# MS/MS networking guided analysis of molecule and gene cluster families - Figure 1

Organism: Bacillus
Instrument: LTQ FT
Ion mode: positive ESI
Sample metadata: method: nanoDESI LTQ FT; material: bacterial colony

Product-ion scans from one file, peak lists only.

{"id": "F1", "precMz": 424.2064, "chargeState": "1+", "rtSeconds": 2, "Mz": [232.1671, 233.1854, 250.1281, 251.2720, 371.3212, 389.1814, 390.2423, 406.2029, 407.2310, 408.2801], "y": [229, 32, 865, 44, 105, 42, 72, 334, 999, 85]}

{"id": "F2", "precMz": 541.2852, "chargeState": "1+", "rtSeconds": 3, "Mz": [361.3379, 362.2988, 409.2955, 421.2743, 423.4358, 424.3966, 426.2526, 427.2331, 434.1016, 444.3508, 497.3159, 506.1614, 522.2274, 523.2542, 524.3218, 525.3029, 531.4039, 532.6671], "y": [396, 202, 364, 161, 145, 318, 159, 237, 143, 682, 181, 267, 709, 999, 637, 224, 216, 196]}

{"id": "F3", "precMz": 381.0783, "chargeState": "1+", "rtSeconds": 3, "Mz": [156.0587, 180.0564, 202.1271, 219.1267, 248.1506, 264.1991, 266.8631, 268.1553, 283.3535, 296.2104, 297.3142, 337.2045, 344.2401, 362.2748, 363.1562, 364.4032, 371.2879, 371.9978], "y": [93, 75, 999, 72, 77, 123, 113, 120, 64, 90, 73, 64, 76, 379, 385, 238, 67, 146]}

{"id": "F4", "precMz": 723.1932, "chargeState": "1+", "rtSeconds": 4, "Mz": [381.1693, 479.4597, 527.2659, 576.2320, 593.4108, 607.2953, 609.5894, 610.5314, 622.3388, 662.4191, 678.3937, 679.4174, 680.3658, 688.3394, 704.5833, 705.4729, 706.4340, 707.2874], "y": [999, 184, 255, 142, 187, 171, 202, 183, 208, 143, 149, 147, 184, 193, 435, 495, 586, 714]}

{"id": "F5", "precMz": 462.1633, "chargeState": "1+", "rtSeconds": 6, "Mz": [372.4221, 418.2897, 443.4481, 444.3091, 445.1735, 446.3190], "y": [35, 36, 99, 104, 999, 185]}

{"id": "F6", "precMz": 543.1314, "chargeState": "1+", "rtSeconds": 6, "Mz": [201.0165, 292.9388, 363.1891, 381.2381, 395.3484, 409.0271, 410.1608, 412.4082, 415.2671, 423.3857, 444.1992, 445.3195, 499.3517, 507.3772, 508.3469, 524.3899, 525.2161, 526.4757], "y": [205, 260, 250, 303, 236, 225, 253, 186, 226, 232, 999, 233, 179, 283, 174, 868, 824, 474]}

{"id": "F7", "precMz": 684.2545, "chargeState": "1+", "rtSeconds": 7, "Mz": [341.1511, 476.4214, 504.1518, 510.5839, 527.4358, 536.3373, 553.4806, 554.4192, 566.3903, 567.5081, 568.5193, 570.1803, 583.4324, 584.3325, 585.3173, 665.3517, 666.4154, 667.4639], "y": [146, 147, 381, 146, 160, 173, 150, 164, 200, 198, 226, 201, 321, 321, 173, 764, 999, 437]}

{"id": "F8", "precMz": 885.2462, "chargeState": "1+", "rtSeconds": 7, "Mz": [380.1141, 539.1930, 542.0234, 543.2235, 631.4309, 657.4829, 689.2418, 690.3258, 691.3030, 755.3046, 767.6696, 769.2787, 770.4746, 841.5106, 865.5526, 866.4830, 867.3943, 868.4581], "y": [182, 201, 509, 999, 350, 229, 250, 228, 230, 181, 159, 216, 272, 217, 557, 786, 918, 441]}

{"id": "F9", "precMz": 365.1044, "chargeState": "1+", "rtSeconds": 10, "Mz": [185.1595, 203.1580, 204.1849, 257.1369, 305.2552, 306.2748, 347.1981, 348.3257], "y": [46, 999, 55, 45, 814, 58, 791, 104]}

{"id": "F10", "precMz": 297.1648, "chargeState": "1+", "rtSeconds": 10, "Mz": [140.1787, 168.1687, 195.2162, 207.1352, 208.2072, 225.1225, 226.1038, 236.2834, 237.2168, 250.1768, 251.2440, 252.1479, 253.2040, 261.3167, 278.1639, 279.1364, 280.2473, 287.8787], "y": [279, 175, 121, 115, 715, 217, 999, 158, 260, 205, 153, 313, 256, 117, 726, 835, 467, 269]}

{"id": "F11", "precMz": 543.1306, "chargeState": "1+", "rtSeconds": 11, "Mz": [365.1987, 366.3557, 383.3933, 413.3420, 414.2997, 425.2116, 428.3177, 430.3913, 431.4369, 446.3055, 447.3098, 500.3034, 501.2589, 526.3556, 527.2827, 528.3083, 529.3180, 534.9673], "y": [999, 81, 247, 123, 84, 121, 120, 96, 99, 140, 171, 112, 114, 428, 413, 911, 187, 81]}

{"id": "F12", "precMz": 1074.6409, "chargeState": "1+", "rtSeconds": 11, "Mz": [479.2814, 610.4332, 723.4825, 724.5641, 732.4936, 758.5507, 830.4618, 831.5256, 848.4897, 931.5631, 960.8113, 961.6158, 962.5477, 976.6630, 1002.6975, 1003.6752, 1046.7219, 1056.7344], "y": [165, 101, 630, 97, 56, 139, 999, 179, 41, 34, 49, 293, 75, 49, 165, 47, 127, 96]}

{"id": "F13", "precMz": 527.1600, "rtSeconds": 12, "Mz": [185.1885, 203.1789, 305.2403, 347.1839, 348.1638, 365.1459, 366.2741, 393.1817, 407.3015, 428.3144, 467.1457, 468.3179, 508.3630, 509.2206, 510.1869], "y": [36, 34, 66, 874, 94, 999, 115, 30, 37, 61, 526, 106, 39, 264, 68]}

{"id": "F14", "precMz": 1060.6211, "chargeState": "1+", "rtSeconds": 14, "Mz": [479.3738, 707.5155, 708.5383, 709.4955, 723.4425, 744.5684, 814.7092, 815.6708, 816.5352, 817.4960, 830.5471, 946.6952, 947.6283, 961.6018, 987.8839, 988.7209, 1032.7054, 1042.6318], "y": [228, 221, 350, 322, 608, 174, 203, 567, 999, 192, 317, 274, 437, 162, 173, 240, 190, 178]}

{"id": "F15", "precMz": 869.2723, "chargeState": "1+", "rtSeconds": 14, "Mz": [526.1515, 527.2378, 689.2416, 706.2266, 707.4210, 708.4233, 755.2648, 808.2694, 809.3459, 810.2925, 825.4261, 826.4254, 850.2582, 851.3352, 852.3007], "y": [104, 999, 33, 49, 43, 33, 47, 66, 38, 31, 38, 36, 86, 127, 111]}

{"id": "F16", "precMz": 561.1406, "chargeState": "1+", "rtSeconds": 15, "Mz": [391.1942, 399.2500, 429.1588, 431.1443, 441.0884, 445.2266, 446.7004, 447.3266, 461.3106, 498.3918, 499.8253, 501.3359, 516.2896, 524.3007, 525.4088, 542.2925, 543.3060, 544.3332], "y": [203, 140, 185, 227, 130, 188, 119, 254, 107, 180, 153, 143, 125, 109, 214, 999, 576, 236]}

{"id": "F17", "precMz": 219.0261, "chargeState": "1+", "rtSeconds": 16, "Mz": [84.1114, 129.1304, 148.1500, 172.9429, 175.0731, 176.2229, 184.1681, 200.0767, 201.1337], "y": [37, 57, 355, 195, 375, 85, 59, 999, 592]}

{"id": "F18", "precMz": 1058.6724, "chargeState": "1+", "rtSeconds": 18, "Mz": [391.3690, 463.3852, 481.3484, 594.3918, 707.5303, 708.5380, 742.6177, 743.5890, 814.5410, 815.5543, 832.5184, 945.5582, 946.5620, 960.7509, 986.6655, 987.7000, 1030.6565, 1040.7489], "y": [150, 365, 87, 242, 827, 195, 223, 75, 999, 326, 83, 443, 174, 71, 202, 101, 138, 139]}

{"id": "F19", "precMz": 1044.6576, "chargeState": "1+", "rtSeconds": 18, "Mz": [391.3940, 463.3743, 594.3788, 693.5209, 707.5227, 708.5223, 728.5270, 800.4733, 801.5363, 814.5066, 931.6353, 932.7184, 945.5443, 946.7050, 972.6920, 973.7163, 1016.6814, 1026.6509], "y": [225, 557, 320, 320, 867, 229, 228, 999, 399, 378, 480, 245, 193, 136, 281, 135, 184, 260]}

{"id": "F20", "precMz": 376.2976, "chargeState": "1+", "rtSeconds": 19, "Mz": [129.1687, 201.2365, 219.9743, 228.2173, 230.0656, 243.2088, 246.1832, 258.3105, 260.1942, 285.2735, 316.3564, 331.2579, 332.3149, 339.3355, 357.2214, 358.3168, 359.1499, 367.1289], "y": [166, 128, 138, 256, 119, 109, 479, 279, 243, 245, 147, 238, 220, 136, 999, 883, 322, 185]}

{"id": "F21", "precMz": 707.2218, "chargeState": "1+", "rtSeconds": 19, "Mz": [361.3964, 362.3457, 363.2617, 443.3279, 525.3192, 527.4198, 543.0914, 589.4356, 590.3473, 605.4287, 645.1841, 660.5551, 661.2998, 669.3080, 685.4753, 686.3984, 687.3217, 688.3413], "y": [146, 210, 192, 152, 184, 197, 737, 219, 229, 180, 235, 224, 202, 153, 562, 850, 999, 421]}

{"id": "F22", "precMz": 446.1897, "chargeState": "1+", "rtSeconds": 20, "Mz": [328.1063, 330.1780, 331.1711, 411.1575, 429.2617, 430.2538], "y": [53, 142, 30, 41, 999, 207]}

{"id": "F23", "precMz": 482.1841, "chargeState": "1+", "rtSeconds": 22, "Mz": [268.2935, 319.1500, 320.2408, 350.1954, 353.1953, 364.2251, 366.2575, 367.3134, 368.2596, 369.2708, 421.2074, 423.1272, 437.2121, 438.3107, 445.3878, 463.1749, 464.2432, 465.1970], "y": [150, 313, 128, 131, 111, 101, 147, 130, 106, 107, 119, 125, 245, 205, 118, 899, 999, 338]}

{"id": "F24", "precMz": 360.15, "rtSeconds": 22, "Mz": [213.1906, 228.0693, 240.1835, 244.1930, 245.1307, 246.1321, 260.8912, 271.2387, 272.0755, 299.1004, 300.1740, 315.2016, 316.2736, 324.3140, 325.2916, 341.2455, 342.2542, 343.3424], "y": [133, 115, 105, 166, 189, 161, 129, 97, 107, 102, 155, 203, 160, 133, 135, 999, 956, 326]}

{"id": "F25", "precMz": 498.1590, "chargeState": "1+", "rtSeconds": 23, "Mz": [323.1658, 335.2696, 337.1636, 351.3410, 365.2206, 366.2786, 369.1815, 377.1823, 382.2854, 383.2921, 384.3764, 385.2705, 437.2256, 453.2761, 454.2693, 479.2198, 480.2229, 481.2207], "y": [134, 147, 121, 293, 169, 140, 309, 200, 124, 235, 228, 220, 159, 209, 180, 937, 999, 395]}

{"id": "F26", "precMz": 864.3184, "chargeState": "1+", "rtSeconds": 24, "Mz": [359.3160, 517.2596, 521.1373, 588.3882, 633.4321, 716.6118, 717.6036, 734.4102, 735.3331, 743.3585, 749.3622, 751.4641, 791.3035, 819.1365, 820.2926, 845.5626, 846.4153, 847.3717], "y": [420, 162, 150, 159, 142, 160, 141, 294, 215, 168, 178, 163, 189, 243, 240, 999, 959, 848]}

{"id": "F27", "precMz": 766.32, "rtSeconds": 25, "Mz": [262.0895, 423.2789, 424.2422, 534.4397, 535.5458, 536.3552, 537.3608, 566.4430, 637.1243, 650.3193, 651.5040, 704.2413, 743.2947, 747.3903, 748.4149, 749.4142, 750.3923, 756.1711], "y": [241, 247, 236, 298, 306, 351, 171, 224, 181, 279, 232, 189, 236, 535, 999, 671, 183, 235]}

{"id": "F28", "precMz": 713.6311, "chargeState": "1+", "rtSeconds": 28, "Mz": [208.0834, 526.5378, 527.3689, 528.3996, 543.1466, 565.1114, 566.1804, 583.3070, 597.3450, 598.3192, 612.3148, 613.4742, 652.3842, 668.4487, 669.4043, 694.2275, 695.2550, 696.3318], "y": [354, 165, 742, 203, 373, 179, 153, 239, 317, 153, 644, 149, 151, 209, 157, 999, 591, 332]}

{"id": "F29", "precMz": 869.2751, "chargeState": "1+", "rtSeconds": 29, "Mz": [524.1964, 525.2400, 543.1864, 687.3440, 688.1617, 704.6824, 705.3411, 706.3247, 736.1313, 752.5090, 753.3741, 807.1633, 808.3540, 823.5861, 847.4987, 848.3573, 849.2731, 850.3016], "y": [199, 266, 108, 320, 220, 119, 623, 116, 144, 107, 116, 999, 368, 143, 241, 241, 475, 278]}

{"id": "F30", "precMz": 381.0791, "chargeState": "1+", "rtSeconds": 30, "Mz": [140.0266, 202.1469, 203.1610, 269.2282, 364.2376, 365.2404, 366.3283], "y": [62, 687, 999, 42, 84, 97, 267]}
